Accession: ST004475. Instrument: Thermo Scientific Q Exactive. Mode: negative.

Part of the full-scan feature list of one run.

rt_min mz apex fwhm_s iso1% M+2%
1.22 365.267 1.1e6 3 - -
1.22 305.248 1.0e6 3 18 -
1.22 269.249 5.6e5 3 - -
1.22 633.510 4.6e5 2 56 -
1.22 301.006 3.6e5 3 - -
1.22 611.526 3.5e5 2 - -
1.23 255.233 4.7e7 3 17 -
1.23 279.233 1.2e7 3 21 1
1.23 585.510 3.2e6 2 36 -
1.23 301.217 2.3e6 3 20 -
1.23 299.026 2.2e6 8 7 13
1.23 337.236 1.0e6 2 - -
1.23 253.217 5.1e5 3 - -
1.23 339.290 4.2e5 3 - -
1.23 300.026 4.1e5 9 - -
1.23 385.236 3.9e5 2 - -
1.23 609.510 3.7e5 2 - -
1.24 322.185 2.3e6 3 18 -
1.24 297.243 2.2e6 3 18 -
1.24 282.153 1.6e6 3 14 -
1.24 554.346 1.2e6 3 27 -
1.24 299.259 1.1e6 3 16 -
1.24 271.228 1.1e6 3 - -
1.24 269.212 1.0e6 3 15 -
1.24 582.377 9.5e5 3 - -
1.24 225.008 8.4e5 15 - -
1.24 320.169 5.2e5 2 - -
1.24 299.202 5.0e5 4 - -
1.24 301.015 5.0e5 2 - -
1.24 300.200 4.9e5 3 - -
1.24 602.346 4.9e5 3 - -
1.24 272.169 4.4e5 3 - -
1.24 293.176 2.0e6 5 20 -
1.24 244.138 1.0e6 4 9 -
1.24 242.176 7.2e5 7 - -
1.24 273.134 4.6e5 10 - -
1.24 258.153 4.6e5 3 - -
1.24 125.899 4.4e5 14 - -
1.24 138.988 3.7e5 10 - -
1.24 213.150 3.6e5 9 - -
1.24 317.160 3.5e5 10 - -
1.25 172.991 1.5e6 15 - -
1.25 259.118 1.3e6 9 13 -
1.25 242.122 8.4e5 6 - -
1.25 141.070 7.9e5 8 - -
1.25 125.900 7.0e5 14 - -
1.25 97.066 4.1e5 9 - -
1.25 276.127 3.5e5 3 - -
1.26 83.025 6.0e6 18 - -
1.26 123.902 1.5e6 14 - -
1.26 148.906 1.0e6 2 - -
1.26 215.092 7.6e5 10 12 -
1.26 157.872 6.7e5 9 - -
1.26 217.108 4.9e5 3 - -
1.26 233.103 4.8e5 9 - -
1.26 291.145 4.0e5 9 - -
1.26 180.878 3.8e5 2 - -
1.26 173.045 3.7e5 9 - -
1.26 289.129 3.6e5 9 - -
1.27 134.047 1.8e6 21 - -
1.27 299.006 6.4e5 10 - -
1.27 234.976 6.0e5 12 - -
1.27 177.077 5.8e5 9 - -
1.27 243.124 4.9e5 9 - -
1.27 128.035 4.6e5 15 - -
1.28 155.874 1.7e6 10 - -
1.28 116.929 1.4e6 10 - -
1.28 103.040 8.5e5 13 - -
1.28 277.129 7.3e5 9 - -
1.28 160.935 5.5e5 9 - -
1.28 174.992 4.7e5 10 - -
1.29 142.020 2.9e6 16 - -
1.29 146.908 2.4e6 6 - -
1.29 87.009 1.2e6 12 - -
1.29 178.880 1.0e6 6 - -
1.29 187.097 5.9e5 10 - -
1.29 231.087 4.7e5 10 - -
1.29 161.082 3.8e5 9 - -
1.30 217.003 7.1e6 13 7 2
1.30 201.025 2.4e6 16 7 14
1.30 223.020 1.7e6 11 - -
1.30 156.991 1.5e6 17 - -
1.30 148.906 1.2e6 5 - -
1.30 158.939 8.3e5 9 - -
1.30 175.061 4.2e5 9 - -
1.30 245.103 3.8e5 9 - -
1.30 314.946 3.5e5 10 - -
1.31 82.954 1.3e6 8 - -
1.31 145.051 1.2e6 7 6 -
1.31 201.077 4.8e5 10 - -
1.31 137.024 3.9e5 15 - -
1.31 129.019 3.8e5 13 - -
1.32 105.989 1.3e6 17 - -
1.32 119.035 8.3e5 16 - -
1.32 140.963 8.1e5 10 - -
1.32 143.021 5.7e5 16 - -
1.32 99.926 5.1e5 9 - -
1.32 305.023 4.2e5 9 - -
1.32 93.035 3.5e5 16 - -
1.33 155.002 1.7e6 28 - -
1.33 159.066 9.6e5 9 - -
1.33 146.966 7.8e5 8 - -
1.33 217.976 7.6e5 14 - -
1.33 80.917 7.4e5 7 - -
1.33 78.919 6.5e5 6 - -
1.33 84.951 5.6e5 8 - -
1.33 110.976 4.7e5 7 - -
1.33 165.019 4.6e5 10 - -
1.33 248.997 4.2e5 6 - -
1.33 92.975 3.6e5 18 - -
1.34 141.071 7.9e5 4 - -
1.34 100.946 3.7e5 9 - -
1.34 143.915 3.6e5 8 - -
1.34 105.017 3.5e5 12 - -
1.35 98.949 1.1e6 12 - -
1.35 144.045 4.3e5 14 - -
1.36 138.020 1.0e6 27 7 -
1.38 365.246 3.4e6 6 20 31
1.38 393.278 3.2e6 6 21 27
1.40 197.808 2.7e7 7 - -
1.40 195.811 2.2e7 7 - -
1.40 199.805 1.3e7 7 2 20
1.40 153.869 3.8e6 7 - -
1.40 132.868 2.6e6 11 - -
1.40 155.866 2.6e6 7 - -
1.40 96.970 1.3e6 13 - -
1.40 172.842 1.2e6 5 - -
1.40 174.839 1.1e6 5 - -
1.40 169.834 1.0e6 16 - -
1.40 136.863 7.5e5 10 - -
1.40 98.967 5.4e5 13 - -
1.40 171.832 4.9e5 15 - -
1.40 154.869 4.6e5 7 - -
1.40 157.863 3.7e5 7 - -
1.40 176.836 3.6e5 5 - -
1.41 193.815 1.3e6 7 - -
1.41 167.837 1.3e6 15 - -
1.41 134.865 1.3e6 13 - -
1.41 134.866 7.9e5 12 - -
1.41 198.808 5.8e5 7 - -
1.41 140.964 5.1e5 9 - -
1.42 164.838 6.3e5 15 - -
1.42 196.811 4.6e5 6 - -
1.42 314.975 4.6e5 17 12 -
1.42 192.958 3.9e5 18 - -
1.43 136.892 4.4e6 7 - -
1.43 132.900 7.0e5 7 - -
1.43 137.892 5.3e5 8 - -
1.44 134.895 1.4e7 7 - -
1.44 168.832 3.8e5 12 - -
1.45 164.839 2.1e6 12 - -
1.45 135.895 1.6e6 7 - -
1.45 164.836 1.4e6 21 - -
1.45 166.835 8.7e5 13 - -
1.46 160.842 4.7e6 20 3 102
1.46 166.836 6.6e5 12 - -
1.46 118.970 5.1e5 22 - -
1.47 116.973 1.4e6 22 - -
1.48 128.999 4.2e5 15 - -
1.56 248.023 2.5e6 19 8 -
1.58 198.954 4.6e5 25 - -
1.82 86.000 2.2e6 36 - -
1.85 255.822 8.3e5 11 - -
1.85 257.819 8.0e5 12 - -
1.91 160.935 3.9e5 17 - -
1.92 283.264 3.0e6 3 18 -
1.92 311.169 7.8e5 6 20 12
1.92 325.184 6.2e5 5 18 17
1.92 299.202 4.1e5 3 20 -
1.92 281.249 3.9e5 3 - -
1.92 297.153 3.8e5 5 - -
1.93 406.167 1.0e7 2 26 -
1.93 293.176 5.3e6 2 19 -
1.93 255.233 3.7e6 4 16 -
1.93 329.153 1.9e6 2 - -
1.93 332.059 1.8e6 4 11 32
1.93 241.012 1.2e6 2 - -
1.93 554.346 1.0e6 3 27 -
1.93 242.176 8.6e5 3 - -
1.93 331.150 6.4e5 2 - -
1.93 347.153 5.9e5 2 - -
1.93 297.244 5.5e5 2 - -
1.93 582.378 5.2e5 3 30 -
1.93 341.137 5.1e5 2 - -
1.93 202.091 5.0e5 2 14 -
1.93 271.228 5.0e5 2 - -
1.93 180.034 4.8e5 2 - -
1.93 221.155 4.3e5 2 - -
1.93 840.576 4.2e5 4 43 -
1.93 265.075 3.9e5 2 - -
1.93 299.127 3.9e5 2 - -
1.93 269.212 3.9e5 2 - -
1.93 243.009 3.7e5 2 - -
1.93 365.246 3.7e5 2 - -
1.93 329.191 3.6e5 2 - -
1.93 356.104 3.5e5 2 - -
1.94 248.997 1.6e6 3 9 -
1.94 530.302 6.2e5 3 22 31
1.94 514.284 4.8e5 3 28 -
1.94 259.119 4.4e5 2 - -
